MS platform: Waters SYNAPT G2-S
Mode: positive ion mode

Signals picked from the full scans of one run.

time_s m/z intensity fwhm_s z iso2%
7 294.902 1.1e3 37 - -
7 297.015 3.6e2 6 - -
8 180.982 8.3e2 44 - -
8 359.890 3.6e2 8 - -
9 252.970 5.0e2 11 - -
9 452.849 3.7e2 7 - -
10 280.899 7.1e2 6 - -
10 312.890 6.6e2 17 - -
10 275.889 3.4e2 7 - -
10 408.965 3.0e2 8 - -
11 378.922 5.2e2 9 - -
13 372.889 5.3e2 14 - -
13 325.110 3.5e2 9 - -
13 309.969 3.5e2 22 - -
13 377.905 2.8e2 8 - -
14 354.865 1.0e3 5 - -
14 251.961 5.2e2 4 - -
14 292.898 3.8e2 8 - -
14 368.935 3.3e2 10 - -
14 301.073 3.2e2 10 - -
14 357.878 3.1e2 8 - -
15 384.861 3.8e2 7 - -
15 416.851 3.6e2 12 - -
15 283.884 3.4e2 4 - -
15 299.918 2.9e2 8 - -
15 498.838 2.8e2 15 - -
16 111.975 5.6e2 9 - -
16 195.961 4.6e2 20 - -
16 238.994 4.6e2 9 - -
16 228.932 4.6e2 10 - -
16 347.819 3.2e2 18 - -
16 377.070 2.8e2 20 - -
17 221.040 6.8e2 16 - -
17 290.925 4.9e2 13 - -
17 305.049 4.6e2 16 - -
17 159.964 3.2e2 17 - -
17 439.817 3.1e2 12 - -
18 148.971 5.5e2 16 - -
18 286.893 4.6e2 6 - -
18 287.990 4.2e2 20 - -
18 177.129 4.1e2 21 - -
18 206.956 3.7e2 16 - -
18 436.815 3.5e2 8 - -
18 279.906 3.5e2 8 - -
19 362.882 5.5e2 9 - -
19 247.865 4.9e2 13 - -
19 210.911 4.2e2 13 - -
19 300.895 2.7e2 8 - -
20 340.926 7.9e2 33 - -
20 191.943 6.2e2 12 - -
20 181.011 4.5e2 15 - -
20 218.907 4.0e2 11 - -
20 239.958 3.3e2 16 - -
20 442.868 3.3e2 10 - -
20 406.927 3.0e2 11 - -
20 342.836 2.8e2 8 - -
21 264.983 1.1e3 84 - -
21 236.930 6.4e2 14 - -
21 277.915 5.0e2 9 - -
21 338.892 4.2e2 10 - -
21 384.935 3.9e2 6 - -
21 467.823 3.9e2 8 - -
21 408.965 3.6e2 15 - -
21 215.050 2.9e2 8 - -
22 220.920 1.1e3 16 - -
22 298.895 9.2e2 25 - -
22 364.888 8.2e2 11 - -
22 127.980 3.7e2 50 - -
22 219.927 3.6e2 7 - -
23 414.848 8.3e2 9 - -
23 272.947 7.0e2 12 - -
23 438.857 6.4e2 9 - -
23 344.863 5.2e2 18 - -
23 212.973 5.1e2 12 - -
23 161.097 4.3e2 17 - -
23 162.077 3.7e2 7 - -
25 248.915 8.3e2 35 - -
25 424.863 6.9e2 10 - -
25 330.884 6.4e2 13 - -
25 468.823 5.4e2 10 - -
25 400.909 3.8e2 6 - -
25 133.928 3.7e2 6 - -
25 318.955 3.7e2 4 - -
26 354.871 1.0e3 13 - -
26 210.991 8.5e2 28 - -
26 181.043 7.7e2 10 - -
26 195.911 4.9e2 8 - -
26 406.846 4.6e2 12 - -
26 257.969 4.1e2 9 - -
26 428.907 3.5e2 24 - -
26 318.793 3.4e2 14 - -
27 260.891 6.4e2 8 - -
27 232.977 5.7e2 11 - -
27 148.978 5.4e2 10 - -
27 263.866 4.5e2 37 - -
27 436.809 4.2e2 13 - -
27 179.065 3.7e2 19 - -
27 130.159 3.0e2 7 - -
28 186.901 4.8e2 14 - -
28 368.932 4.6e2 17 - -
28 216.910 4.3e2 7 - -
28 205.916 4.0e2 13 - -
28 306.872 3.8e2 12 - -
29 234.952 9.7e2 27 - -
29 432.841 4.9e2 14 - -
29 382.861 4.3e2 12 - -
30 114.965 5.4e2 10 - -
30 258.929 4.8e2 16 - -
30 275.939 4.6e2 18 - -
30 172.991 3.2e2 11 - -
31 290.956 6.4e2 8 - -
31 283.889 5.0e2 12 - -
31 137.965 3.8e2 7 - -
32 248.940 1.1e3 25 - -
32 284.937 6.2e2 12 - -
32 372.890 6.1e2 10 - -
32 278.918 5.9e2 6 - -
32 382.868 4.4e2 7 - -
32 250.913 4.0e2 8 - -
32 241.068 3.9e2 25 - -
32 134.981 3.6e2 11 - -
33 363.863 7.2e2 11 - -
33 360.907 6.2e2 17 - -
33 186.962 5.7e2 5 - -
33 191.944 5.2e2 34 - -
33 136.931 4.2e2 9 - -
33 206.956 4.2e2 8 - -
33 353.904 3.3e2 17 - -
33 203.979 3.0e2 10 - -
34 414.855 8.5e2 28 - -
34 286.896 4.1e2 12 - -
34 287.890 3.7e2 9 - -
35 362.877 7.2e2 24 - -
35 224.929 6.7e2 39 - -
35 356.873 4.9e2 12 - -
35 422.824 4.8e2 6 - -
35 241.907 3.9e2 13 - -
35 206.009 3.5e2 8 - -
36 278.911 7.7e2 5 - -
36 272.944 6.3e2 6 - -
36 456.900 4.8e2 18 - -
36 290.075 3.6e2 14 - -
37 280.902 8.3e2 11 - -
37 332.912 6.5e2 45 - -
38 313.092 5.4e2 19 - -
38 288.860 4.9e2 24 - -
38 237.014 4.8e2 7 - -
38 296.930 4.7e2 8 - -
38 238.891 3.8e2 5 - -
38 220.988 3.7e2 13 - -
38 218.907 3.3e2 6 - -
39 328.952 7.6e2 11 - -
39 133.054 6.7e2 14 - -
39 251.960 5.7e2 19 - -
39 277.913 5.2e2 10 - -
39 396.935 4.0e2 11 - -
39 174.968 4.0e2 13 - -
39 311.880 3.7e2 8 - -
39 163.998 3.5e2 15 - -
40 145.035 7.3e2 31 - -
40 356.947 6.6e2 41 - -
40 396.862 4.7e2 7 - -
40 452.854 4.4e2 26 - -
40 240.883 4.1e2 12 - -
40 111.985 4.0e2 13 - -
40 305.050 3.8e2 14 - -
40 177.053 3.6e2 14 - -
40 159.965 3.5e2 12 - -
41 236.982 1.2e3 9 - -
41 139.977 1.1e3 17 - -
41 220.926 8.8e2 11 - -
41 195.913 5.8e2 47 - -
41 162.077 4.3e2 13 - -
43 236.929 7.5e2 31 - -
43 135.006 7.1e2 20 - -
43 398.910 5.9e2 6 - -
43 328.884 5.9e2 7 - -
43 230.958 5.8e2 11 - -
43 268.919 5.1e2 13 - -
43 288.966 4.7e2 8 - -
43 238.885 4.4e2 29 - -
43 359.885 4.4e2 15 - -
43 130.160 3.9e2 11 - -
44 100.933 1.1e3 38 - -
44 204.922 7.4e2 45 - -
44 344.864 6.1e2 8 - -
44 424.935 4.2e2 25 - -
44 381.900 3.5e2 8 - -
44 470.824 3.5e2 10 - -
45 178.957 7.4e2 34 - -
45 100.958 7.3e2 23 - -
45 438.855 7.0e2 8 - -
45 323.886 3.2e2 9 - -
46 432.846 4.6e2 16 - -
46 251.961 4.3e2 5 - -
46 242.954 4.0e2 13 - -
46 215.014 3.8e2 11 - -
46 153.011 2.8e2 8 - -
47 366.926 7.7e2 12 - -
47 372.889 6.1e2 14 - -
